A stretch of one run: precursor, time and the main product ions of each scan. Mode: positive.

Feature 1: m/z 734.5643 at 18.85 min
184.055 100
185.044 28
186.039 13
482.398 5

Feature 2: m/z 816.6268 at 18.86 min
100.010 5
163.028 6
184.075 100
215.062 6
226.086 6
301.220 8
478.335 7
517.677 6
547.223 6
631.568 11
649.563 6
695.553 6
715.650 7
787.934 6

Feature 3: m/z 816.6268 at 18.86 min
631.651 15
675.628 8
757.922 13
758.599 100

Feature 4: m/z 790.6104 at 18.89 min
183.982 18
605.550 33
649.559 100
731.595 6
732.492 32

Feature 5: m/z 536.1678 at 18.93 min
149.046 40
167.057 20
221.086 8
223.065 9
239.097 8
281.053 38
299.064 100
341.020 5
344.979 19
359.031 16
415.040 44

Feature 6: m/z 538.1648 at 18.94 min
149.046 58
151.042 14
167.056 29
281.053 31
282.053 13
283.051 34
299.063 75
300.064 38
301.061 100
346.976 23
361.028 20
415.039 11
416.039 11
417.037 73

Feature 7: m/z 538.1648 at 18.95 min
281.037 15
282.039 8
283.046 22
504.490 9
505.119 49
520.087 9
521.109 100

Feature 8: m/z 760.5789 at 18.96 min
184.040 100
185.075 27
186.063 11

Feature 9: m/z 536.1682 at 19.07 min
149.046 39
167.057 19
221.086 8
223.065 10
239.097 8
281.053 37
299.064 100
341.020 5
344.978 20
359.031 17
415.039 44

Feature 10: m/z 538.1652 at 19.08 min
149.046 61
151.043 19
167.057 31
223.065 13
281.053 30
282.053 13
283.051 39
299.064 81
300.064 42
301.061 100
346.976 29
361.029 23
416.039 12
417.038 78

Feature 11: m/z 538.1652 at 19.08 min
281.031 15
281.986 6
283.026 17
504.184 6
505.065 48
521.013 100

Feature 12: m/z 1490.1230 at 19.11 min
732.520 95
746.601 14
758.560 100
772.697 12
915.538 5
941.602 5

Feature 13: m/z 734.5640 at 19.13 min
184.083 100
185.081 30
186.084 13

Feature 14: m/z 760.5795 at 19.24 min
184.050 100
185.065 25
186.074 10

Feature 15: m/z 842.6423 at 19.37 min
657.586 26
701.632 10
760.509 29
783.561 11
784.595 100

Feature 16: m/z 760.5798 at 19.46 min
184.074 100
185.078 23
186.079 9

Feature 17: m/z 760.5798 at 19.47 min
184.039 100
185.040 26
186.058 8
478.291 5
506.277 5
701.596 7

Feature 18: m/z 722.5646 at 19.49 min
184.074 100
185.078 27
186.079 12
722.560 6

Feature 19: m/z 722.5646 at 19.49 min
184.054 100
185.048 33
186.037 12
598.596 16

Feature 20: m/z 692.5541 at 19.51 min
184.075 100
185.078 25
186.079 11
692.556 8

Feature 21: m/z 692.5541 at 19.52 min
184.037 100
185.008 30
186.001 12

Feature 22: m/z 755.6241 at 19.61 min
184.006 100
185.012 27
186.007 11
696.526 11

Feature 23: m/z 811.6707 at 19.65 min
184.036 39
185.044 10
186.097 7
208.058 4
605.595 5
714.620 15
725.588 5
753.591 100
794.464 7

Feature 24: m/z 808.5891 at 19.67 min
184.017 100
624.524 6
747.613 5
748.507 36
749.466 13

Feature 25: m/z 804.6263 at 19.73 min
184.051 13
604.843 7
605.684 76
619.588 61
631.721 5
663.556 46
676.077 4
745.516 13
746.582 100
761.501 7

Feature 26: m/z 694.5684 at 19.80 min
184.074 100
185.078 29
186.079 12

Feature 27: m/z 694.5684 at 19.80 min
184.048 100
185.035 34
186.035 14

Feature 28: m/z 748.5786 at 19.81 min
184.074 100
185.078 27
186.079 11
385.276 10
748.580 4

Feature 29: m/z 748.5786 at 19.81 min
184.035 51
185.079 14
186.043 5
364.285 100
385.295 48
730.547 19

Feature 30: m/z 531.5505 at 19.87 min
259.314 15
271.314 100
289.324 23

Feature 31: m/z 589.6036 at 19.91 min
295.116 5
307.274 34
315.358 6
318.373 4
455.327 5
483.809 7
512.318 6
515.687 8
531.509 100
532.383 13
534.356 4
570.676 9
571.671 12

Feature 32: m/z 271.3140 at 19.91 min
77.088 5
82.085 100
93.024 12
99.033 5
105.093 6
120.960 22
135.097 21
164.920 20
170.117 8
198.253 5

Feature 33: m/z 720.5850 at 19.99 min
184.075 100
185.078 26
186.079 11

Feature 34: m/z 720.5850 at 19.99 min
184.035 100
185.043 31
186.020 12

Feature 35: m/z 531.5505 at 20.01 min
259.315 11
271.314 100
289.325 28
331.859 4
442.346 4

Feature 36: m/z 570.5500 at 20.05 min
121.092 5
123.057 5
135.035 8
137.068 4
149.047 4
207.154 4
225.109 45
254.233 20
272.242 100
328.271 10
496.487 12

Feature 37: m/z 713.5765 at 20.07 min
570.599 12
571.760 19
572.608 100

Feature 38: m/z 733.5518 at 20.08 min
120.967 53
145.999 5
164.009 100
184.075 17
448.284 8
570.551 84
592.533 76
690.510 19
733.554 5

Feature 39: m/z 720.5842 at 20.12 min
184.074 100
185.078 25
186.079 11

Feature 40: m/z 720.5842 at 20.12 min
184.053 100
185.039 30
186.038 13

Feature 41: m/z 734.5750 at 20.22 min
184.003 100
593.496 6
690.519 11
691.546 18

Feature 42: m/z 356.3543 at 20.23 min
98.016 4
106.119 7
170.107 4
255.841 5
263.790 5
268.114 6
284.155 5
296.251 18
312.370 8
320.345 4
321.246 7
338.362 100

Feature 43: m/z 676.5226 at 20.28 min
266.286 6
267.290 9
311.260 56
312.264 100
313.267 66
364.262 8
365.267 12
366.270 8
535.512 8

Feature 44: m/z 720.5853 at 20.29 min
184.074 100
185.078 26
186.079 11

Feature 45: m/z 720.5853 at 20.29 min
184.043 100
185.030 27
186.015 11

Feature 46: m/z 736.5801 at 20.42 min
184.075 100
185.078 25
186.079 11

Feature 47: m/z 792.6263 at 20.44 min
184.062 28
606.623 7
607.620 18
651.564 100
733.565 14
734.618 52
749.599 4
774.631 6

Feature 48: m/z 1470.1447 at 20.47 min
734.661 72
735.615 100
736.585 55
748.585 8
749.605 13
750.604 8
918.701 7
1411.207 5

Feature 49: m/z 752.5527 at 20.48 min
362.223 11
363.386 13
364.263 70
365.256 100
366.249 46
387.270 27
388.285 55
389.281 36
390.245 28
391.266 44
392.303 24
611.587 17
709.496 34
734.504 71

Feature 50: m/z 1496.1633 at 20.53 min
734.606 61
735.613 97
736.609 45
748.585 9
749.657 12
750.650 10
760.596 62
761.613 100
762.614 55
774.611 8
775.622 14
776.628 9
944.673 6
1437.193 10

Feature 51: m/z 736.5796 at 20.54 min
184.074 100
185.078 26
186.079 10

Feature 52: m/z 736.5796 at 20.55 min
184.051 100
185.047 29
186.071 13

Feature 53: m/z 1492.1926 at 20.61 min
730.684 4
731.584 51
732.606 64
760.566 89
761.575 75
774.604 9
775.622 9
943.107 30
943.721 86
944.641 100

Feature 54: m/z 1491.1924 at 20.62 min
730.727 6
731.628 55
760.574 94
774.618 11
942.578 8
943.673 100

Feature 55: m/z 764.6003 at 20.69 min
184.075 100
185.078 45
186.079 49
187.082 12

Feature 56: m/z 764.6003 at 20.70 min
183.994 100
185.002 48
186.017 52
187.097 9

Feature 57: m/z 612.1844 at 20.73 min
149.046 20
221.086 25
239.097 23
285.012 24
286.012 12
287.009 19
299.064 22
301.061 18
355.072 65
356.073 43
357.070 100
402.985 12
417.037 13
420.996 14

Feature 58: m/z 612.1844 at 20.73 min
221.107 6
281.081 6
283.106 4
355.084 63
356.118 43
357.101 100
373.093 5
579.132 7

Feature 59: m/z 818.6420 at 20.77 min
184.052 10
633.648 84
677.627 100
758.741 4
759.779 15
760.667 90

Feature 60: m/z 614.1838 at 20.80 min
149.046 19
221.086 14
223.082 17
239.096 17
241.094 16
285.013 13
287.009 25
301.061 26
355.072 16
356.073 25
357.070 100
358.071 42
359.068 59
419.036 12

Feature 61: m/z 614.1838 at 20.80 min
223.096 7
269.125 4
283.047 5
355.066 21
356.067 26
357.071 100
358.068 50
359.059 66
372.994 5
375.120 4
581.184 11

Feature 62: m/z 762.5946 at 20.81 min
184.074 100
185.078 25
186.079 11

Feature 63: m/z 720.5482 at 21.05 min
577.505 10
578.676 17
579.529 100

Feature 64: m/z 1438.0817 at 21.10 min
577.567 95
578.742 59
579.674 81
717.776 39
718.563 51
719.766 100
720.635 7
873.340 15
875.343 11
1151.693 37

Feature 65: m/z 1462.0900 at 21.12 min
577.557 36
603.589 57
718.446 27
742.707 31
744.585 100
864.147 5

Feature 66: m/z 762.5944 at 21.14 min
184.053 100
185.061 24
186.070 8
506.346 8

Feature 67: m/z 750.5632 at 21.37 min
184.075 100
185.078 25
186.079 10

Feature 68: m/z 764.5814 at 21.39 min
361.272 5
378.261 100
387.285 55
404.316 18
746.551 17

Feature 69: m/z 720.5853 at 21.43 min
184.074 100
185.078 23
186.079 10
720.586 7

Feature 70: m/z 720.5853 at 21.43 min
184.022 100
185.027 29
186.052 10
479.351 4
480.420 5

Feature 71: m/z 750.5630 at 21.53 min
184.074 100
185.078 27
186.079 12

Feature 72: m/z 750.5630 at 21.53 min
184.019 100
184.993 34
364.305 48
387.343 33
390.270 29
392.269 63
609.590 23
626.567 49
652.565 13
663.503 16
691.716 21
707.447 76
721.350 22
732.485 13

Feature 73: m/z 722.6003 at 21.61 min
184.074 100
185.078 26
186.079 11

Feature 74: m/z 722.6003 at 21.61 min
184.029 100
185.037 29
186.037 11

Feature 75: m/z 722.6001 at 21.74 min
184.075 100
185.078 26
186.079 12

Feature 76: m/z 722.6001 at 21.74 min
184.036 100
185.048 33
186.040 12

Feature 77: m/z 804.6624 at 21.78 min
120.967 17
146.983 16
164.009 38
184.074 100
185.078 21
186.080 22
221.861 7
385.277 7
386.279 28
387.286 14
419.312 9
641.555 12
663.536 53
745.521 14

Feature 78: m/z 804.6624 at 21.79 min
184.124 18
386.390 19
387.349 13
418.392 28
419.340 38
420.329 19
464.371 11
605.622 36
619.626 57
663.559 100
745.517 39
746.607 57
761.598 64
786.578 23

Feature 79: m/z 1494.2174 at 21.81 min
746.639 63
747.658 100
748.631 55
760.645 10
761.666 14
762.724 8
930.742 8
931.801 6
1435.303 6

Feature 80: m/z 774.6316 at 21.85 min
184.009 100
185.023 17
185.999 5
633.488 5
731.437 27

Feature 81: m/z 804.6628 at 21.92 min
390.248 100
415.312 55
663.551 10
786.553 14

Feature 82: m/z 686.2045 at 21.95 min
149.046 38
221.086 36
225.045 34
239.097 32
267.289 23
341.020 28
343.018 30
355.072 41
356.074 29
357.070 56
359.031 87
360.031 53
361.029 100
431.090 42

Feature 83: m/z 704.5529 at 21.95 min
95.086 4
184.074 9
266.257 4
266.285 10
267.290 10
313.273 5
314.280 5
339.291 57
340.294 100
341.297 66
364.262 10
365.267 15
366.270 8
686.546 4

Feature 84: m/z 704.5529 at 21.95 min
339.351 20
340.372 32
341.330 21
364.312 76
365.313 100
366.301 56
391.355 5
392.357 5
686.569 39

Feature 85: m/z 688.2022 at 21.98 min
341.001 6
342.088 6
343.000 22
344.000 6
345.072 7
356.082 8
357.118 21
358.048 10
359.180 6
429.030 18
430.142 22
431.103 100
432.077 51
433.061 75

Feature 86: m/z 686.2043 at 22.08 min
149.046 47
221.085 38
225.044 48
239.097 37
267.289 27
341.018 27
343.019 32
355.072 50
356.072 31
357.070 57
359.030 89
360.030 48
361.028 100
431.090 48

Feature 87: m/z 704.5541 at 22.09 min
339.294 5
340.288 7
341.291 6
364.233 17
365.259 25
366.272 14
392.324 5
393.293 8
394.261 6
563.511 100
686.491 11

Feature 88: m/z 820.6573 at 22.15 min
184.083 10
635.718 8
679.589 19
760.607 7
761.601 45
762.616 100

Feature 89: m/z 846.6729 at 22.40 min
661.591 100
705.586 62
786.532 6
787.713 9
788.627 65

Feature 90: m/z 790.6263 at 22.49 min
184.074 100
185.078 22
186.079 6

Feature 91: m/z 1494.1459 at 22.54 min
483.349 6
605.560 62
606.507 100
607.732 36
734.689 6
745.345 5
746.522 35
747.578 60
748.613 18
762.625 5
791.427 5
819.710 6

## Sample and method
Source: Homo sapiens
MS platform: LTQ Orbitrap Velos
Sample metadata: strain: HEK293T; material: cells; treatment: viral protein NSP7 plasmid; time: 48 h
Project: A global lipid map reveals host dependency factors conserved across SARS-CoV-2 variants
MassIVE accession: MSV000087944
